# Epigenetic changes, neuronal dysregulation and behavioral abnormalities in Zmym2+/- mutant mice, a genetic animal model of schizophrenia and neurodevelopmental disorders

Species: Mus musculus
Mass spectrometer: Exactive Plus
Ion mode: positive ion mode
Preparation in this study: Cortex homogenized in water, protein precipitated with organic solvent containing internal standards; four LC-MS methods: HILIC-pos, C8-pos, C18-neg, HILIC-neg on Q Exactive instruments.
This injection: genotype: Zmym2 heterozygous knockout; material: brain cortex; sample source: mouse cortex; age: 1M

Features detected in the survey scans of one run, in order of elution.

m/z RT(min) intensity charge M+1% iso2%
936.802 11.84 4.4e5 - - -
877.726 11.84 3.3e5 1 64 -
634.650 11.84 1.6e5 1 44 -
886.786 11.84 1.3e5 1 62 -
824.766 11.84 4.4e5 1 48 16
817.717 11.84 1.3e5 - - -
893.700 11.84 1.1e5 - - -
596.634 11.84 1.0e5 - - -
329.005 11.85 8.5e4 - - -
815.710 11.86 6.5e5 1 55 -
831.684 11.87 2.0e5 1 64 -
710.702 11.87 2.2e5 - - -
715.658 11.87 1.3e5 - - -
782.570 11.88 8.3e4 - - -
993.731 11.89 1.6e5 1 69 42
711.706 11.89 1.3e5 - - -
860.771 11.89 1.2e5 1 62 -
716.661 11.89 7.3e4 - - -
972.802 11.89 6.0e5 1 71 25
977.758 11.89 3.8e5 1 68 26
986.817 11.89 1.3e5 1 84 33
272.295 11.91 1.7e5 - - -
865.727 11.91 7.7e4 - - -
671.574 11.92 1.6e5 1 51 -
853.726 11.92 5.9e5 1 60 20
948.802 11.92 2.4e5 1 60 30
869.700 11.92 2.2e5 1 67 -
666.619 11.92 1.6e5 1 60 -
633.559 11.92 1.5e5 1 39 -
919.716 11.92 1.4e5 1 68 -
912.801 11.92 1.4e5 1 65 -
953.758 11.92 1.2e5 1 70 -
287.968 11.92 1.0e5 - - -
898.786 11.92 5.5e5 1 63 25
903.742 11.92 3.7e5 1 67 26
879.742 11.96 5.3e5 1 51 20
888.802 11.96 1.8e5 1 65 26
895.715 11.96 1.8e5 - - -
874.786 11.97 7.0e5 1 61 -
857.700 11.97 1.7e5 1 60 30
243.942 11.97 1.1e5 - - -
841.726 11.98 4.7e5 1 52 19
622.651 11.98 2.0e5 1 39 -
896.719 11.98 1.0e5 1 48 -
627.606 11.98 8.5e4 - - -
845.700 12.02 6.1e5 1 64 26
610.650 12.04 9.3e4 - - -
650.718 12.04 7.2e4 1 46 -
729.673 12.04 9.9e4 1 53 -
724.718 12.05 1.9e5 1 53 -
906.761 12.06 2.5e5 - - -
738.733 12.07 7.6e4 - - -
945.731 12.07 4.1e5 1 62 29
938.817 12.07 3.7e5 1 67 26
863.789 12.08 1.8e5 - - -
867.742 12.08 1.5e5 1 67 -
862.786 12.09 2.9e5 - - -
864.801 12.11 7.3e5 1 65 21
871.715 12.11 6.1e5 1 61 24
647.575 12.13 3.1e5 1 44 12
656.636 12.13 8.0e4 1 48 -
642.621 12.14 1.1e5 1 42 -
971.747 12.15 8.2e4 1 59 -
955.773 12.15 1.6e5 1 81 33
950.818 12.16 2.8e5 1 66 24
907.763 12.16 1.1e5 - - -
921.731 12.17 2.0e5 1 67 -
905.757 12.17 5.6e5 1 62 -
914.817 12.17 2.0e5 1 62 -
636.666 12.18 1.1e5 - - -
838.786 12.19 7.2e5 1 61 -
859.716 12.19 1.4e5 1 56 -
637.669 12.19 7.6e4 - - -
840.793 12.20 1.2e5 - - -
843.742 12.20 3.5e5 1 59 -
369.352 12.21 7.6e5 1 32 6
338.342 12.21 7.4e5 - - -
890.818 12.21 4.8e5 1 59 22
897.731 12.21 4.4e5 1 55 24
673.590 12.21 4.4e5 - - -
668.635 12.22 3.7e5 1 54 15
689.564 12.22 1.3e5 1 55 -
738.734 12.22 1.5e5 1 45 -
674.593 12.23 2.3e5 - - -
682.650 12.23 1.9e5 1 53 -
743.689 12.23 7.2e4 1 51 -
1070.313 12.25 7.6e4 1 65 -
926.818 12.26 3.2e5 1 67 27
931.773 12.26 2.5e5 1 64 -
940.833 12.27 9.6e4 1 64 -
947.747 12.27 9.0e4 1 66 -
885.730 12.28 8.0e4 1 60 -
869.757 12.29 2.0e5 - - -
923.746 12.30 2.7e5 1 67 -
870.762 12.30 1.1e5 1 31 -
907.773 12.31 7.1e5 1 64 22
916.833 12.31 2.6e5 1 71 25
855.811 12.35 9.1e4 - - -
866.817 12.37 6.3e5 1 61 18
873.731 12.37 5.1e5 1 59 23
